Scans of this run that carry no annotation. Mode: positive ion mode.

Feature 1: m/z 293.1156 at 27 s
over 70%: 112.8969 293.1177 | 10 to 30%: 136.9411 235.1818 | up to 10%: 59.0636 59.0727 86.0978 94.9327 119.0871 123.0784 149.0239 173.1307 176.8754 177.0926 177.1291 197.0874 211.0984 232.9780 233.0665 233.1584 237.1116 247.2042 262.0754 265.0625 275.1734 275.2052 276.1354 276.1751

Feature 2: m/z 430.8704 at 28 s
over 70%: 136.9399 234.9171 237.0849 332.8990 | 30 to 70%: 195.0370 | 10 to 30%: 59.0675 116.9709 176.8751 270.9475 333.0493 333.1286 349.1740 371.1008 413.3075 430.8750 | up to 10%: 112.8956 227.0706 272.8749 272.9468 333.1661 348.1226 348.1576 354.8748 370.9288 370.9410 399.1804 413.0168 414.1801

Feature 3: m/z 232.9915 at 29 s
over 70%: 148.1122 | 30 to 70%: 232.9918 | 10 to 30%: 84.0826 | up to 10%: 58.0690 105.0704 133.0900 134.0964 205.1282

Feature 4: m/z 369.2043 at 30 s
over 70%: 369.2012 | 10 to 30%: 270.9474 | up to 10%: 59.0642 123.0812 128.0591 131.0907 135.0820 136.9434 149.1304 180.0992 217.0380 219.1437 220.1518 237.0573 268.1324 271.1247 286.1432 295.1323 306.0655 307.0736 319.2270 327.0701 333.2743 351.1375 351.1902 351.2525 351.3305 352.2089

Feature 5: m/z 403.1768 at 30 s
over 70%: 119.0493 | 30 to 70%: 283.1154 | 10 to 30%: 59.0640 137.0612 195.0380 265.1073 267.1253 385.1610 394.7893 | up to 10%: 89.0582 91.0568 160.9027 242.2455 249.1084 261.1155 274.2369 304.2334 320.1019 339.1379 341.1346 343.1359 343.1882 344.1335 345.1955 346.3045 350.2842 368.2911 371.1989

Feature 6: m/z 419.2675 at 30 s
over 70%: 419.2671 | 10 to 30%: 119.0510 | up to 10%: 59.0629 71.0890 116.9661 129.0576 136.9406 149.0260 177.0845 184.1005 195.0348 237.1037 265.1079 269.1209 270.1111 275.1612 283.1172 317.1586 329.1552 336.1157 336.2006 345.1824 359.1243 384.2900 387.1570 401.1689 402.2265 402.3034

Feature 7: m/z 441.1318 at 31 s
over 70%: 441.1311 | up to 10%: 59.0648 136.9423 232.9851 247.1098 262.1091 343.1266 381.2127 383.3005 396.9848 423.2592

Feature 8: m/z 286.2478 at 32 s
over 70%: 59.0630 201.0543 | 10 to 30%: 115.0543 135.0441 143.0493 171.0422 208.1321 251.2008 268.1917 269.2116 286.2480 | up to 10%: 69.0706 84.0828 91.0568 112.0409 112.0761 135.1188 143.0823 159.0443 205.1800 209.1559 215.1808 226.1757 233.1926 245.0971 251.1623 269.1744 269.2502

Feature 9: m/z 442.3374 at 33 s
over 70%: 425.3092 442.3380 | 10 to 30%: 59.0526 59.0636 117.0905 175.1305 407.3196 | up to 10%: 112.8939 115.0724 123.1190 227.1362 233.1724 407.2259 407.2415 410.1046 440.7585

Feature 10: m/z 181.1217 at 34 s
over 70%: 98.9766 | 10 to 30%: 140.0012 181.1218 | up to 10%: 54.9898 71.9550 135.1168 163.1106

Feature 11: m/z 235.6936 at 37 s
over 70%: 86.0990 | 30 to 70%: 87.1019 | 10 to 30%: 58.0699 | up to 10%: 59.0725

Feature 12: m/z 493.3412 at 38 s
over 70%: 258.1661 | 30 to 70%: 257.1631 259.1685 493.3418 | up to 10%: 259.0656

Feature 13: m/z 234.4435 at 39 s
over 70%: 86.0994 | 10 to 30%: 58.0698 | up to 10%: 85.8341 234.4442

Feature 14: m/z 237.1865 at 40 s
over 70%: 86.0991 87.1021 237.1873 | 10 to 30%: 88.1051 | up to 10%: 58.0693 59.0726 116.9691 195.0364

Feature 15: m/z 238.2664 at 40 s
over 70%: 86.0988 87.1021 | 30 to 70%: 88.1051 | up to 10%: 58.0689 59.0722 89.1081 116.9697 117.9729 154.0981 195.0350 196.0397 196.1433

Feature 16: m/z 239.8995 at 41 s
over 70%: 127.0877 | 30 to 70%: 85.0412 | 10 to 30%: 149.0281 198.1586 | up to 10%: 84.0825 98.9763 113.0728 155.1163 157.1342 157.9755 158.0128 171.1530 181.0984 198.0854 198.1046 223.1688

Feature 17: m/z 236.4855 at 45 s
over 70%: 86.0993 87.1023 | 10 to 30%: 58.0696 | up to 10%: 59.0725

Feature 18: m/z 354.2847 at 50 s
over 70%: 354.2863 | 30 to 70%: 103.0765 | 10 to 30%: 59.0631 175.1331 | up to 10%: 57.0753 59.0523 87.0466 89.0616 101.0997 102.0923 119.0728 131.0882 163.1345 232.9812 233.9862 253.1139 261.1832 271.9390 294.0123 312.1537 312.2828 319.2276 336.2569 336.2922 337.1943 337.2321 337.2587 337.2750

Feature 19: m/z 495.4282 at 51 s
over 70%: 495.4285 | 10 to 30%: 59.0640 437.3744 | up to 10%: 59.0848 195.0405 217.0181 233.1899 235.1829 257.1678 261.1136 357.2345 367.3078 385.3091 394.1488 402.3371 404.2131 413.3235 419.3632 420.3495 435.1230 435.1784 437.4128 454.1229 477.3100 477.3197 493.8278 493.8613

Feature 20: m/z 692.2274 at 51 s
over 70%: 692.2286 | 30 to 70%: 632.1729 | 10 to 30%: 647.1961 | up to 10%: 573.1581 589.1542 603.1775 614.1628 617.1873 618.1597 633.1756 634.1761 661.2113

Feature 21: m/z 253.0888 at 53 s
over 70%: 116.9692 195.0371 | 30 to 70%: 59.0646 | 10 to 30%: 253.0903 | up to 10%: 88.9387 114.9538 119.0871 134.9798 147.1181 152.9898 203.1806

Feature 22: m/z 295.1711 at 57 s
over 70%: 195.0357 237.0832 | 30 to 70%: 116.9685 295.1707 | 10 to 30%: 101.1089 237.1854 | up to 10%: 59.0645 86.0990 91.0550 105.0712 114.9538 127.0869 128.0592 131.0851 134.9786 143.0858 161.0962 162.0998 171.1156 203.1109 204.1087 222.1210 236.1835 249.2209 253.1680 277.1578 277.2131 278.1809

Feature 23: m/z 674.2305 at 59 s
over 70%: 616.1780 | 30 to 70%: 614.1806 | 10 to 30%: 674.2283 | up to 10%: 555.1701 557.1652 665.9540

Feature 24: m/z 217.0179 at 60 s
over 70%: 217.0174 | 10 to 30%: 200.2026 | up to 10%: 55.0602 59.0639 69.0746 74.9320 89.0631 98.9759 115.9578 119.0873 155.0693 157.0276 158.0139 158.1042 173.0815 174.9704 175.9851 200.1103 200.1491

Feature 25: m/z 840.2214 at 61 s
over 70%: 646.1890 840.2194 | up to 10%: 574.1635 614.1642 615.1877 616.1784 617.1856 628.1771 722.2355 780.2300 808.1880 823.5289

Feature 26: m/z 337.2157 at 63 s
over 70%: 59.0639 | 30 to 70%: 337.2128 | up to 10%: 59.0883 69.0712 101.1099 116.9719 143.1547 193.0159 194.0911 195.0668 201.0499 214.9554 235.0586 236.1378 254.1536 277.0245 277.2191 279.0944 295.0876 295.1409 295.1724 295.2106 319.1981

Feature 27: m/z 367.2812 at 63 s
over 70%: 349.2787 | 30 to 70%: 350.2760 367.2843 | 10 to 30%: 101.1073 149.0269 224.0958 224.1380 266.1489 282.1805 307.2390 322.2765 | up to 10%: 59.0649 67.0625 88.0786 121.1003 127.0870 131.0921 135.1191 158.0939 159.0799 163.1479 181.1693 195.0401 219.1701 266.1118 332.2708

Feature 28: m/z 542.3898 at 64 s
over 70%: 542.3918 | 30 to 70%: 533.8772 | 10 to 30%: 534.3841 | up to 10%: 89.0617 133.0837 184.0733 240.2649 260.7137 265.1717 304.7418 318.2701 332.2762 334.2602 346.2833 362.2909 376.3015 388.3450 406.3185 420.3297 432.3736 448.3607 464.3599 478.4074 492.3917 507.3692 518.3231 520.4170 525.3885

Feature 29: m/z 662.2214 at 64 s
over 70%: 662.2177 | 10 to 30%: 557.1637 616.1761 | up to 10%: 498.1512 544.1550 555.3919 557.1970 589.1979 602.1821 603.2042 604.1711 617.1758 617.1971 629.2089 631.2034 632.1688 647.1982 660.0909

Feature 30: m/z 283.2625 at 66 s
over 70%: 114.9618 | 10 to 30%: 171.0249 227.0868 265.2506 | up to 10%: 55.0586 59.0650 81.0723 84.0837 96.9524 102.9689 112.0768 119.0916 135.1166 139.0521 140.0666 157.1386 181.0679 182.0453 182.0835 195.0348 223.1108 224.1476 241.1565 247.2460 265.1501 265.2180 266.1346 283.2640

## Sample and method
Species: Homo sapiens
Study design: Lipidomics of subcutaneous white adipose tissue biopsies from patients carrying different hormone-sensitive lipase (HSL) variants. The design compares wild type, heterozygous and knockout HSL carriers.
Method: QTOF positive mode
Material: white subcutaneous adipose tissue
Study: Metabolomics Workbench ST000662 - GNPS - Lipidomics of hormone-sensitive lipase variants
Repository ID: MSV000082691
